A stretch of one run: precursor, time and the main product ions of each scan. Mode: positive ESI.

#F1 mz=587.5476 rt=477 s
- Dominant [over 60%]: 587.5472
- Major [25 to 60%]: 519.2587 / 585.4487
- Minor [5 to 25%]: 90.9499 / 520.2606 / 521.2803
- Trace [up to 5%]: 158.9446 / 176.9922 / 226.9352 / 268.1105 / 385.1652 / 453.2035

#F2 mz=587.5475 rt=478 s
- Dominant [over 60%]: 587.5468
- Major [25 to 60%]: 519.2569
- Minor [5 to 25%]: 520.2609 / 585.4462 / 585.5303
- Trace [up to 5%]: 128.9297 / 132.9664 / 158.9397 / 176.9943 / 189.0311 / 193.0658 / 213.0296 / 255.1095 / 291.1486 / 331.1373 / 361.1107 / 497.2822 / 585.3746

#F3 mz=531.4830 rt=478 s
- Dominant [over 60%]: 531.4819
- Minor [5 to 25%]: 158.9436 / 529.4533
- Trace [up to 5%]: 90.9495 / 102.9880 / 172.9628 / 176.9944 / 181.0658 / 191.0530 / 191.0856 / 200.9328 / 226.9377 / 243.0004 / 529.2761 / 529.3893 / 529.4218

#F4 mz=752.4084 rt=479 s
- Dominant [over 60%]: 709.3823
- Major [25 to 60%]: 710.3856 / 711.3825
- Minor [5 to 25%]: 88.0849 / 685.4354 / 712.3828
- Trace [up to 5%]: 158.9430 / 713.3876

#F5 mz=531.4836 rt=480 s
- Dominant [over 60%]: 531.4839
- Minor [5 to 25%]: 90.9508 / 158.9437 / 529.4584
- Trace [up to 5%]: 172.9597 / 176.9961 / 184.8715 / 226.9376 / 279.1108 / 529.3835

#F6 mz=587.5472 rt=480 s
- Dominant [over 60%]: 587.5471
- Major [25 to 60%]: 519.2581
- Minor [5 to 25%]: 158.9446 / 520.2594 / 585.4484
- Trace [up to 5%]: 90.9510 / 107.9408 / 172.9579 / 205.0318 / 497.2654 / 498.2854 / 521.2559 / 584.4771 / 585.3927 / 585.5171

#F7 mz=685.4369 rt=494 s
- Dominant [over 60%]: 685.4370
- Trace [up to 5%]: 683.4208

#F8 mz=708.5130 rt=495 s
- Dominant [over 60%]: 495.2613 / 551.3237 / 607.3907 / 663.4532
- Major [25 to 60%]: 496.2682 / 552.3306 / 608.3965 / 664.4547
- Minor [5 to 25%]: 158.9452 / 200.9353 / 226.9339 / 439.1975 / 553.3266 / 609.4038 / 665.4642 / 705.3837
- Trace [up to 5%]: 172.9606 / 175.0179 / 181.0694 / 497.2651 / 706.3826

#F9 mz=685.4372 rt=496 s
- Dominant [over 60%]: 685.4366

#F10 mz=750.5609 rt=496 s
- Dominant [over 60%]: 88.0851 / 685.4362
- Minor [5 to 25%]: 89.0872 / 226.9348 / 686.4417
- Trace [up to 5%]: 687.4464 / 709.3867

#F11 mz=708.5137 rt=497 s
- Dominant [over 60%]: 495.2624 / 551.3266 / 607.3912 / 663.4521
- Major [25 to 60%]: 496.2670 / 552.3288 / 608.3930 / 664.4562
- Minor [5 to 25%]: 439.1978 / 440.1985 / 553.3319 / 609.3961 / 665.4595
- Trace [up to 5%]: 226.9378

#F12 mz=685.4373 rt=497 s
- Dominant [over 60%]: 685.4371

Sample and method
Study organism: Skin microbe isolates
Instrument: impact HD
Material: culture extract of skin isolate
Extract: SPE HLB, 100% MeOH elution
Setting: human skin isolate
Medium: TSB
Project: Human Skin Microbiome Isolates
